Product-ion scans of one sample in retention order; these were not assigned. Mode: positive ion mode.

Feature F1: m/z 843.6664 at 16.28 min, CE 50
654.3604 100
767.4476 83

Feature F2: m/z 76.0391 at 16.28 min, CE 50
67.8975 38
73.6563 39
76.0395 100

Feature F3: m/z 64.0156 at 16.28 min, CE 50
44.7495 92
53.8729 100

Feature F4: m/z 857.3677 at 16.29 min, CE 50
725.9350 64
789.9968 55
790.4779 100
854.5190 78

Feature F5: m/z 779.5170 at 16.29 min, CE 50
913.9114 100
1141.5984 69

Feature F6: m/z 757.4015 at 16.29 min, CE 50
757.3529 100
1341.9504 39

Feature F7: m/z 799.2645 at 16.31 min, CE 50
612.3784 100

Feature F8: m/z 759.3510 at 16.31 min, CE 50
562.8043 67
654.3637 100

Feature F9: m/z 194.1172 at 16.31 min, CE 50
49.0492 10
58.0651 33
107.0492 33
135.0437 100
194.1177 72

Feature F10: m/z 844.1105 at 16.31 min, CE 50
428.2542 60
553.3235 67
654.3585 100
767.4426 98

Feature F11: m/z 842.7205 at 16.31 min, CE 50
491.0544 100
676.2747 88

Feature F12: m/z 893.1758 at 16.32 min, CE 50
654.3604 100
767.4423 92

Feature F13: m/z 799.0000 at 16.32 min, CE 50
504.9953 68
507.5518 66
654.3675 100
655.3607 80

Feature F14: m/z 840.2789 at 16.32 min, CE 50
110.0711 100
120.0812 38
129.1024 21
141.1017 16

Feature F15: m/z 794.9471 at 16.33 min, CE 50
95.0077 100
169.1812 92
193.0370 89
414.7812 94

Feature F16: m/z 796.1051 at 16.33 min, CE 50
84.0807 48
86.0959 41
110.0713 100
129.1035 40
396.4806 26

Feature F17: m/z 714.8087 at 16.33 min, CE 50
464.4192 100

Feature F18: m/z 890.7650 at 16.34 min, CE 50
441.1913 32
527.7971 40
542.2905 31
553.3096 52
654.3598 100
750.4564 31
760.4290 31
767.4463 93
768.4515 46
772.4240 60
781.4208 35
813.4095 45
854.4641 39
867.4866 40

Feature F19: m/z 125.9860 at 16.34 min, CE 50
84.9601 73
108.0445 100
124.0398 46

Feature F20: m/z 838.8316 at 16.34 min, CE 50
110.0714 100
155.0173 32
342.1898 27
356.1812 27
619.1253 28
650.3881 31

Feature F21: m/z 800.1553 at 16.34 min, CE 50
799.5303 100
800.6444 96
825.4263 52
1175.6118 63
3694.7991 64
3879.1562 75
4975.2588 77

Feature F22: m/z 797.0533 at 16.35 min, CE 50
466.2778 49
475.7392 53
654.3662 91
767.4496 100
772.9365 58
791.4148 70

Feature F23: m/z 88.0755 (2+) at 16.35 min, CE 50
40.4036 9
43.0178 19
62.0943 10
70.0651 69
86.2038 9
88.0756 100
98.9073 8
113.8583 9
126.9243 10

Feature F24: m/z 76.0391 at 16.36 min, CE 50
41.1354 49
41.7538 51
46.0777 48
58.5207 49
76.0395 100

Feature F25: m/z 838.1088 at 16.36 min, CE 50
110.0708 100
115.0247 60
119.0564 58
129.1020 70
351.6555 71
544.9995 64
604.5414 64
665.9665 77

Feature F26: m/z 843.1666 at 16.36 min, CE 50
612.8491 73
654.3593 100
767.4424 83

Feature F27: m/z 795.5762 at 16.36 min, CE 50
92.1063 72
110.0713 100
197.0895 75
458.9820 60
574.1863 61

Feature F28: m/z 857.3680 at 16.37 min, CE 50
538.0655 46
661.4121 80
725.9295 89
789.9741 47
854.0140 100

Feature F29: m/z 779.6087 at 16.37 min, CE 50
1609.9381 81
5936.6006 100

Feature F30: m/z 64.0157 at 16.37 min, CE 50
40.2671 81
41.7656 100
43.8934 93
49.5604 87
50.7571 96
51.7061 93
52.6472 93

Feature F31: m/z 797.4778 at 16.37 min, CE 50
553.3080 99
601.2716 92
654.3588 100

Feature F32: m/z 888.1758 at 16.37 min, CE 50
110.0712 100
228.4212 80

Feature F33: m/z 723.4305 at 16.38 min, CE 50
461.7555 100
566.8923 99

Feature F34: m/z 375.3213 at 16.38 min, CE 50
80.0889 85
113.4902 90
133.6072 93
158.9462 91
200.9912 95
264.4930 100

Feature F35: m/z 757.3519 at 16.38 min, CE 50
772.9123 100
809.4434 91
822.3873 91
887.1863 84
971.3604 99

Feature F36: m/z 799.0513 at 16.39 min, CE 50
553.3068 78
670.3679 100

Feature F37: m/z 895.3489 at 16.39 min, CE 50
412.0872 75
412.7816 78
430.9746 65
435.1594 80
456.3830 88
513.8640 86
544.5265 91
547.8427 90
560.5479 74
577.5918 100
635.0348 73
694.5197 79
840.6933 72

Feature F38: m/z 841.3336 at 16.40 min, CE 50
484.2841 24
546.2595 33
553.3045 48
654.3604 100
655.3564 47
692.6337 30
767.4475 96
768.4460 40
772.4251 53
772.9256 33
822.4069 34
831.4733 37

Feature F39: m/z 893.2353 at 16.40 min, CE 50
654.3598 83
767.4493 100

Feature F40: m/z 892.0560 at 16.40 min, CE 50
459.3131 88
573.9075 92
654.3625 89
691.6779 100

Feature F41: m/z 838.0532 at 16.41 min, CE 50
120.0806 100
222.2840 71
384.0061 75
393.4551 87
508.8806 86

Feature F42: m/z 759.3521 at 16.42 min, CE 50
473.9351 66
677.3623 65
755.7673 100

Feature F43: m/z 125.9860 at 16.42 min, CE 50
54.9190 44
84.9595 49
108.0446 100

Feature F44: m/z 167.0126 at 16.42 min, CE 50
53.9092 9
55.0043 8
84.9596 100

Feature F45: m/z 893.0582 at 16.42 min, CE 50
553.3138 76
654.3544 88
749.4562 71
762.1151 65
767.4366 100

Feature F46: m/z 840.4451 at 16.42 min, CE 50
473.1202 84
588.8057 97
653.3372 100

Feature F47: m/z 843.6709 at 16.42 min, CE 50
553.3197 62
612.3797 49
654.3577 100
693.3907 61
767.4459 76
779.4387 58
838.9387 85

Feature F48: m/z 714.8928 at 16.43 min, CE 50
755.6673 100
1568.0488 92

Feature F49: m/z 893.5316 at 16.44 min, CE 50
553.3087 93
637.3310 89
767.4416 100

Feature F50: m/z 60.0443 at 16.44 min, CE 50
42.0337 2
43.0178 36
60.0443 100

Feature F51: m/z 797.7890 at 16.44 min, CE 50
797.3743 97
3276.4673 100

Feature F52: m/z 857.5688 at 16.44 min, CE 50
607.0093 55
725.9360 80
761.4246 89
789.9774 88
790.4852 100
854.0068 62

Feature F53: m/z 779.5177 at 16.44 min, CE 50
639.3920 100

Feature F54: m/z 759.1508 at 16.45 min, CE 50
654.3550 100

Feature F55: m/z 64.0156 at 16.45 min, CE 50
49.3364 100
53.8246 91

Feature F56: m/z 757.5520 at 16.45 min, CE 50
420.6923 72
532.3008 67
638.1884 73
654.3572 100

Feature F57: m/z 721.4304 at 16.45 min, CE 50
1523.9247 76
4127.2769 100

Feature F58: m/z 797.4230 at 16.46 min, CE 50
553.3086 68
654.3586 97
767.4479 100

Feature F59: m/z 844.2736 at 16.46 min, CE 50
525.5720 88
593.4514 100
707.6223 100
749.3969 90

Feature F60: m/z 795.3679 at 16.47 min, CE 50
94.0543 77
132.1289 76
140.0122 74
392.6639 100

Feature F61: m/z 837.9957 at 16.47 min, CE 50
110.0713 100
229.1314 65
290.3027 64
336.3381 67

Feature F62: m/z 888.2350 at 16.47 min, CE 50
106.8368 40
110.0716 100
228.4243 40

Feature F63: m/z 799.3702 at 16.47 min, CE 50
467.1956 79
475.3506 47
621.3570 57
654.3592 100
767.4415 80

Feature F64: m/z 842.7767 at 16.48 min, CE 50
432.2712 76
444.3507 100
449.4213 69
464.1485 64
504.6440 63
529.0618 69
537.8692 74
671.3450 66
675.8532 69
722.6723 70
741.5173 75
751.8807 68
758.4689 70
812.4258 79

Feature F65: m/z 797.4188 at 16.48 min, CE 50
422.1895 53
553.3113 72
602.3313 63
654.3575 100
767.4351 94
797.4301 86

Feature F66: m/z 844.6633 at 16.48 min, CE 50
459.5472 100

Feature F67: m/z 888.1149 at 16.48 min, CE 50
110.0714 100
120.0808 37
214.9283 42
403.0115 41

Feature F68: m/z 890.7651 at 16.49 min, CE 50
412.2193 30
484.2917 26
524.2449 33
553.3099 45
637.3361 32
654.3646 73
655.3555 26
693.3870 33
726.3760 23
767.4435 100
813.4218 30
866.5109 42

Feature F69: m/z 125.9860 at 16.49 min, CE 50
58.7047 58
62.6695 64
84.9599 65
89.4292 57
91.2060 51
108.0447 100

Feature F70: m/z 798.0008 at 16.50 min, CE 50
1354.5693 94
2811.2644 97
3900.9609 100

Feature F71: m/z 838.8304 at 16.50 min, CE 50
110.0715 100
120.0814 50
179.1319 28
409.9875 26

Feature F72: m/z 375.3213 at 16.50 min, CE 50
53.7905 65
70.9445 59
122.3657 60
122.7746 62
180.4217 62
228.4332 100

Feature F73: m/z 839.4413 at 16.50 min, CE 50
110.0716 100
120.0807 39
129.1032 43
381.7673 43
817.6301 32

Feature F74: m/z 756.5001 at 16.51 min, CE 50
84.0808 94
86.0964 75
88.0882 33
110.0713 100
120.0814 60
180.0649 33
545.9737 37

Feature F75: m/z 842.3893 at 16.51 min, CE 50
476.9862 94
524.2433 86
604.3110 100

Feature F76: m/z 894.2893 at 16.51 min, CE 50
932.0113 74
997.3828 100
1102.6017 78
1144.7166 72
2007.2678 88
2875.3254 76

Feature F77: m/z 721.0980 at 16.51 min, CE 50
1338.8910 75
1445.6127 73
1917.9821 100
2357.1055 85
3169.1580 94

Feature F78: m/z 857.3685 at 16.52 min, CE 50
507.3730 71
666.6964 84
789.9746 82
854.0178 100
854.5048 84

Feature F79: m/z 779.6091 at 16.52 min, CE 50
401.0683 73
425.3430 85
669.4297 100
720.0466 79

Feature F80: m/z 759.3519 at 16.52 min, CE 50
775.1270 95
862.8560 75
1733.5752 75
2959.8608 100
4538.6689 85
4722.7285 100

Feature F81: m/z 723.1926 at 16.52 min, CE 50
435.4280 97
570.3257 100

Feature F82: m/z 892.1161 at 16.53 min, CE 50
521.1883 100

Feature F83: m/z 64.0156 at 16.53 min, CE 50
49.0571 100

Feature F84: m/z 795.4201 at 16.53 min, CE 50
102.4802 75
124.4816 58
165.8572 71
228.4302 100
302.9751 64
354.9804 67

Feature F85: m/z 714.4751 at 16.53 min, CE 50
468.3445 100

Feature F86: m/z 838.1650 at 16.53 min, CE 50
91.0161 94
129.1023 100
229.1590 92
717.4852 94

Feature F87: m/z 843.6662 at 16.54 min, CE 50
654.3560 100

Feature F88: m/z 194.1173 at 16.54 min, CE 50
58.0650 29
107.0494 38
135.0440 100
194.1178 53

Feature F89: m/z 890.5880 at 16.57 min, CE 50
422.2556 50
467.1859 56
553.3024 67
621.3521 68
637.3207 61
654.3609 100
655.3627 58
693.3998 43
755.4375 47
767.4470 70
768.4395 47
773.4363 56
854.4492 68

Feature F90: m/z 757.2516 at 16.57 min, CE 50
757.4634 100
3130.8013 92

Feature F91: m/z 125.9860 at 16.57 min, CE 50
84.9594 58
85.8951 33
108.0447 100

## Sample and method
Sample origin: Homo sapiens (uninfected)
MS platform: Thermo Orbitrap Exploris 240
Treatment: vehicle (DMSO)
Time: 12 h
Health: uninfected
Material: red blood cells
This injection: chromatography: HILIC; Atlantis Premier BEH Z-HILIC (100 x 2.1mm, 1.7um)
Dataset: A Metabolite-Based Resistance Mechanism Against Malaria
